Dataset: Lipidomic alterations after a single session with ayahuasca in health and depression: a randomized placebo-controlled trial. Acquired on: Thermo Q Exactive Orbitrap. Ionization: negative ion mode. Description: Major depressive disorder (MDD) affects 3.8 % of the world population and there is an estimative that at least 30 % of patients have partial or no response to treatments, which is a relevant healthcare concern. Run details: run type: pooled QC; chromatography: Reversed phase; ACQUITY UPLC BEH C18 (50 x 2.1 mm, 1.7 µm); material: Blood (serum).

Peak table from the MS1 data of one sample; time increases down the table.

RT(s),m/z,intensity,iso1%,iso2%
804,434.9805,2.4e5,-,-
805,462.9695,3.9e5,-,-
805,351.0161,3.8e5,-,-
805,500.9384,2.5e5,-,-
805,452.9398,2.3e5,-,-
805,510.9668,2.3e5,-,-
805,576.9472,2.3e5,-,-
805,198.1135,2.2e5,-,-
805,412.8959,2.2e5,-,-
805,218.0427,1.7e5,-,-
805,204.0264,4.2e5,-,-
805,678.9565,2.7e5,-,-
805,516.9517,2.6e5,-,-
805,529.0377,2.6e5,-,-
805,750.9100,2.5e5,-,-
805,255.9487,2.4e5,-,-
805,488.9364,2.3e5,-,-
805,256.9459,2.3e5,-,-
805,336.9518,1.9e5,-,-
806,650.9518,4.4e5,-,-
806,141.0111,4.3e5,-,-
806,524.0229,4.3e5,-,-
806,552.9701,3.7e5,-,-
806,336.9668,3.6e5,-,-
806,610.9947,3.5e5,-,-
806,361.9897,2.9e5,-,-
806,367.9965,2.4e5,-,-
806,122.0611,2.2e5,-,-
806,101.0607,1.9e5,-,-
806,156.0013,1.2e5,-,-
807,157.0355,3.1e5,-,-
807,380.0051,3.1e5,-,-
807,542.9915,2.9e5,-,-
807,832.9144,2.8e5,-,-
807,492.9612,2.7e5,-,-
807,234.9757,2.6e5,-,-
807,535.9562,2.2e5,-,-
807,820.9613,1.9e5,-,-
807,219.9990,4.3e5,-,-
807,434.9481,3.9e5,-,-
807,618.9771,3.8e5,-,-
807,814.9437,3.7e5,-,-
807,518.9658,3.5e5,-,-
807,509.0050,3.5e5,-,-
807,206.9804,3.5e5,-,-
807,362.0155,3.3e5,-,-
807,738.9593,3.1e5,-,-
807,912.9211,3.0e5,-,-
807,636.9749,2.8e5,-,-
807,617.9586,2.3e5,-,-
807,591.0087,1.5e5,-,-
808,748.9191,3.8e5,-,-
808,188.0105,3.6e5,-,-
808,363.0076,3.4e5,-,-
808,276.9312,3.1e5,-,-
808,525.0190,2.9e5,-,-
808,367.0287,2.7e5,-,-
808,584.9912,2.0e5,-,-
808,364.9692,2.0e5,-,-
808,353.1372,2.0e5,-,-
808,425.0405,1.8e5,-,-
808,687.0265,1.6e5,-,-
808,601.9755,1.4e5,-,-
809,763.0131,3.4e5,-,-
809,352.9177,3.1e5,-,-
809,345.0344,2.9e5,-,-
809,572.9426,2.8e5,-,-
809,569.9506,2.7e5,-,-
809,502.9884,2.5e5,-,-
810,541.0028,2.8e5,-,-
810,301.0022,2.4e5,-,-
810,346.9959,2.3e5,-,-
810,583.0292,2.2e5,-,-
810,421.0507,1.9e5,-,-
810,201.0159,2.4e5,-,-
810,470.2808,2.3e5,-,-
810,380.0326,2.3e5,-,-
810,382.9813,1.8e5,-,-
811,830.9207,3.0e5,-,-
811,691.9734,2.9e5,-,-
811,451.2110,2.3e5,-,-
811,345.2281,2.3e5,-,-
811,536.2714,2.2e5,-,-
811,299.1497,2.0e5,-,-
811,423.1795,1.9e5,-,-
811,391.1977,1.9e5,-,-
811,275.1496,1.7e5,-,-
812,217.0218,3.8e5,-,-
812,376.9872,3.6e5,-,-
812,552.2662,2.5e5,-,-
812,371.2074,2.1e5,-,-
812,630.9580,1.9e5,-,-
812,188.0051,1.8e5,-,-
812,496.2402,1.7e5,-,-
813,473.2756,2.7e5,-,-
813,139.0070,2.4e5,-,-
813,189.0073,2.3e5,-,-
813,389.2182,2.2e5,-,-
813,317.1968,2.0e5,-,-
813,363.2026,1.8e5,-,-
813,522.2554,1.7e5,-,-
813,345.1920,1.7e5,-,-
813,492.2454,1.5e5,-,-
813,561.3271,1.4e5,-,-
813,409.1631,2.2e5,-,-
813,359.0839,1.7e5,-,-
813,227.1292,1.6e5,-,-
813,200.9489,1.0e5,-,-
814,433.2442,2.3e5,-,-
814,131.0713,2.0e5,-,-
815,189.9795,3.9e5,-,-
815,333.1555,2.2e5,-,-
815,502.9888,1.6e5,-,-
815,301.1657,1.4e5,-,-
815,698.9917,1.4e5,-,-
815,417.2496,1.4e5,-,-
815,429.2124,1.3e5,-,-
815,457.2807,1.2e5,-,-
816,445.2441,2.3e5,-,-
816,371.1710,2.3e5,-,-
816,375.2389,2.0e5,-,-
816,403.1975,1.9e5,-,-
816,433.2809,1.6e5,-,-
816,447.2236,1.8e5,-,-
816,411.1791,1.7e5,-,-
816,168.0302,1.3e5,-,-
816,520.9972,1.1e5,-,-
817,415.2336,3.4e5,-,-
817,197.9630,3.2e5,-,-
817,687.5726,2.7e5,-,-
817,450.1984,2.6e5,-,-
817,467.2053,2.5e5,-,-
817,429.2490,2.3e5,-,-
817,509.2521,2.2e5,-,-
817,503.2860,2.1e5,-,-
817,327.1807,2.0e5,-,-
817,489.2710,2.0e5,-,-
817,438.1982,1.9e5,-,-
817,257.0519,1.8e5,-,-
817,387.1659,1.7e5,-,-
817,303.1449,1.5e5,-,-
817,427.2338,1.4e5,-,-
817,379.1975,1.3e5,-,-
817,596.2923,1.1e5,-,-
818,775.6131,3.4e5,-,-
818,375.2024,2.6e5,-,-
818,461.2393,2.3e5,-,-
818,531.3174,2.1e5,-,-
818,415.1968,1.8e5,-,-
818,275.1504,1.5e5,-,-
818,255.1239,1.5e5,-,-
818,461.2761,1.3e5,-,-
818,333.1921,1.2e5,-,-
818,125.8998,2.1e5,-,-
818,389.1817,2.0e5,-,-
819,475.2552,2.3e5,-,-
819,419.2286,2.0e5,-,-
819,433.2079,1.7e5,-,-
820,331.1763,2.2e5,-,-
820,487.2912,1.5e5,-,-
820,477.2704,1.2e5,-,-
820,283.1551,1.1e5,-,-
821,141.0227,3.5e5,-,-
821,627.0175,1.7e5,-,-
821,303.1814,1.5e5,-,-
821,253.1443,9.2e4,-,-
821,156.9120,8.1e4,-,-
821,163.0764,7.3e4,-,-
821,216.9167,4.2e5,-,-
821,136.8631,2.6e5,-,-
821,393.1693,1.7e5,-,-
821,630.9585,1.5e5,-,-
821,209.0043,1.1e5,-,-
821,146.9690,1.0e5,-,-
821,141.0919,9.9e4,-,-
821,183.0664,8.2e4,-,-
822,125.9002,2.6e5,-,-
822,141.0627,1.1e5,-,-
822,636.9745,9.2e4,-,-
822,232.9979,7.7e4,-,-
823,141.0110,3.2e5,-,-
823,141.0616,1.6e5,-,-
823,167.0713,1.2e5,-,-
824,215.0100,3.3e5,-,-
824,202.9968,3.0e5,-,-
824,247.0136,2.5e5,-,-
824,174.0019,2.4e5,-,-
824,173.0818,2.4e5,-,-
824,145.0869,1.7e5,-,-
824,171.0275,1.4e5,-,-
824,103.0400,8.7e4,-,-
824,193.0869,7.6e4,-,-
825,141.0115,2.9e5,-,-
825,213.0156,7.1e4,-,-
826,352.9173,3.8e5,-,-
826,117.0194,2.8e5,-,-
826,282.9483,2.1e5,-,-
826,516.9227,1.7e5,-,-
826,440.9371,1.2e5,-,-
826,260.9535,1.0e5,-,-
826,122.0248,7.6e4,-,-
826,267.2331,7.1e4,-,-
827,358.9346,3.8e5,-,-
827,178.9631,3.4e5,-,-
827,434.9196,2.3e5,-,-
827,178.9506,1.7e5,-,-
827,260.8733,9.9e4,-,-
827,292.9052,9.9e4,-,-
827,433.2084,7.9e4,-,-
827,364.9507,7.9e4,-,-
827,298.1563,6.7e4,-,-
827,336.8595,8.7e4,-,-
828,216.9193,1.8e5,-,-
828,412.8955,7.7e4,-,-
830,147.9629,1.1e5,-,-
830,148.9701,1.8e5,-,-
830,146.9707,9.1e4,-,-
832,141.0232,1.7e5,-,-
832,287.1503,6.9e4,-,-
